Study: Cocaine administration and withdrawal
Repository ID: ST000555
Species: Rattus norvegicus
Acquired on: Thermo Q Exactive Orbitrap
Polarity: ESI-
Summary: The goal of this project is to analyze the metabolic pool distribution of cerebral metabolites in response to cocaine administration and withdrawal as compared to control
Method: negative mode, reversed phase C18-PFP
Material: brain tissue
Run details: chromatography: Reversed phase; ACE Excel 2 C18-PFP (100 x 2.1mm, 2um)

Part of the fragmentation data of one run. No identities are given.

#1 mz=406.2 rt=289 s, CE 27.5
M/Z: 362.2 288.2 332.2
RelativeIntensity: 100.0 37.5 26.2

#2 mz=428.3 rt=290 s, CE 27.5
M/Z: 354.1 265.2 384.2 385.3 409.2 266.3 383.3 327.3
RelativeIntensity: 100.0 34.7 25.5 10.7 9.6 8.5 6.4 5.7

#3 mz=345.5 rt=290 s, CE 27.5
M/Z: 281.5 282.4 280.5 325.5 326.5 324.4 271.2 283.5 313.3
RelativeIntensity: 100.0 56.7 45.9 32.9 21.5 12.5 9.1 7.7 4.6

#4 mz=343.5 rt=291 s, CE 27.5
M/Z: 280.5 279.5 281.4 278.4 324.5 323.5 325.4 322.5
RelativeIntensity: 100.0 65.7 45.4 35.2 34.0 26.2 21.7 9.5

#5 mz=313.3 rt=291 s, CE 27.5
M/Z: 251.2 295.3 252.3 296.2
RelativeIntensity: 100.0 46.4 14.8 7.9

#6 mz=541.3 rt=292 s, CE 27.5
M/Z: 379.2 380.3
RelativeIntensity: 100.0 25.3

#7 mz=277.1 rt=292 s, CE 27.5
M/Z: 233.2 205.1 234.2 221.1
RelativeIntensity: 100.0 46.2 8.3 6.0

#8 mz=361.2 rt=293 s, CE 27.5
M/Z: 299.2 343.2 317.2 300.2 344.2 318.2
RelativeIntensity: 100.0 40.3 24.1 20.3 9.4 5.0

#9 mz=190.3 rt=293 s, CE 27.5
M/Z: 190.2
RelativeIntensity: 100.0

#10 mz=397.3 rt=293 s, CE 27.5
M/Z: 378.1 277.3 267.2 352.1 353.1 379.2 316.3 349.6 128.1 355.1 265.3 311.3 278.2 296.2 266.3 351.2 369.8 320.3
RelativeIntensity: 100.0 37.9 29.7 29.0 24.7 23.4 15.7 15.2 12.8 12.0 12.0 10.8 10.1 9.7 9.7 9.6 9.0 8.6

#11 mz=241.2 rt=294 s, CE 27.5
M/Z: 129.0 223.1 111.0 197.0
RelativeIntensity: 100.0 81.3 7.3 5.4

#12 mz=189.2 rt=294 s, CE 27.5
M/Z: 189.3 170.1 169.2
RelativeIntensity: 100.0 1.2 0.6

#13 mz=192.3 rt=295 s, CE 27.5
M/Z: 191.2 192.2
RelativeIntensity: 100.0 20.6

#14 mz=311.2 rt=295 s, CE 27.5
M/Z: 293.1 294.2 171.1 267.2 211.1 139.1
RelativeIntensity: 100.0 7.7 6.0 4.6 4.3 4.2

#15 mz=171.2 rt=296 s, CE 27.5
M/Z: 171.1 127.1 153.1
RelativeIntensity: 100.0 1.3 0.6

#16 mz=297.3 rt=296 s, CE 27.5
M/Z: 151.0 225.1
RelativeIntensity: 100.0 43.2

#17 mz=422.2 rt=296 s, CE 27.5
M/Z: 316.2 123.9 256.0 232.0 203.0 317.2 314.2 390.0 150.9
RelativeIntensity: 100.0 48.2 30.0 25.7 24.2 13.9 5.0 4.7 4.1

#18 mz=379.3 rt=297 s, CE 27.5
M/Z: 335.1 334.2 154.0 304.1 306.2 360.3 335.8 287.2 305.4 322.2 293.2 261.3 299.4 234.4 363.0 260.2 347.2 361.3
RelativeIntensity: 100.0 75.8 70.9 53.7 53.4 50.9 44.3 37.3 33.4 30.3 29.0 29.0 27.9 27.3 26.9 23.9 23.9 22.7

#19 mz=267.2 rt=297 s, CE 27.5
M/Z: 223.1 249.2 179.1 156.9 224.2 181.1 167.0 180.1 205.0 195.2 209.1 169.0 250.3 207.1 85.0 155.2
RelativeIntensity: 100.0 84.7 83.3 36.8 22.4 16.0 13.8 10.7 9.4 8.2 7.9 7.9 7.8 7.6 5.5 4.6

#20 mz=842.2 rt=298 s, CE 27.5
M/Z: 780.6 721.4 695.5 779.9 722.3 765.3 733.8
RelativeIntensity: 100.0 42.1 37.5 25.3 16.9 7.6 4.7

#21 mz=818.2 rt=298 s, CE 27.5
M/Z: 756.5 697.5 671.3 698.6 741.4 773.3 803.7
RelativeIntensity: 100.0 90.8 37.3 13.2 10.1 6.4 5.6

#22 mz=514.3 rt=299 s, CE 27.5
M/Z: 514.3 353.2 496.4 371.3 412.3 497.4 432.4 495.7 354.4 430.3 512.4 370.3 369.4 413.4 333.3 351.3 414.3 450.3
RelativeIntensity: 100.0 7.7 7.6 3.8 3.3 2.5 1.9 1.8 1.8 1.8 1.6 1.5 1.5 1.3 1.2 1.0 0.9 0.9

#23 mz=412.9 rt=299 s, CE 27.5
M/Z: 368.9
RelativeIntensity: 100.0

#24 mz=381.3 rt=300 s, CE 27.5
M/Z: 362.4 154.0 320.3 261.2 263.4 303.9 337.3 193.1 348.0 306.0 318.3 338.5 354.3 344.4 223.3 331.1
RelativeIntensity: 100.0 47.5 37.8 26.6 21.6 21.3 16.0 15.7 14.4 12.3 10.2 8.2 7.8 7.2 6.5 6.1

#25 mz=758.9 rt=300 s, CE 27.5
M/Z: 379.4 255.2 490.1 279.4 380.3 741.6 739.4 714.4 327.2 423.2 518.4 325.4 713.8 481.2 429.3 670.9 254.3 615.5
RelativeIntensity: 100.0 45.1 33.3 29.8 25.1 22.0 21.4 20.2 15.1 14.8 12.4 11.7 9.9 9.7 9.7 9.1 8.6 8.5

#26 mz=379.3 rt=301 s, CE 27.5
M/Z: 316.3 203.2 360.3 292.2 235.3 334.2
RelativeIntensity: 100.0 86.3 57.0 54.0 27.1 18.3

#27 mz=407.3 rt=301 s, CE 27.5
M/Z: 345.3 343.3 344.5 346.2 353.2 327.3 371.3 289.2 389.2 325.3 251.2 354.3
RelativeIntensity: 100.0 75.4 29.7 23.2 16.9 15.8 12.0 11.8 8.3 7.6 5.0 4.7

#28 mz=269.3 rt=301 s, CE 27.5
M/Z: 251.2 169.1 223.2 252.3 250.3 249.1 224.2 171.2 195.2 197.2 221.2 225.2
RelativeIntensity: 100.0 35.4 25.1 14.2 9.4 8.7 7.6 7.2 6.2 5.4 4.2 4.1

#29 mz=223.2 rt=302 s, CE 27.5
M/Z: 141.0 96.0 124.0 205.1 195.0 98.0
RelativeIntensity: 100.0 15.7 9.8 8.3 5.3 4.3

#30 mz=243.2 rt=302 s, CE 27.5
M/Z: 197.2 141.1 225.1 207.2 223.1
RelativeIntensity: 100.0 13.2 11.9 8.1 7.7
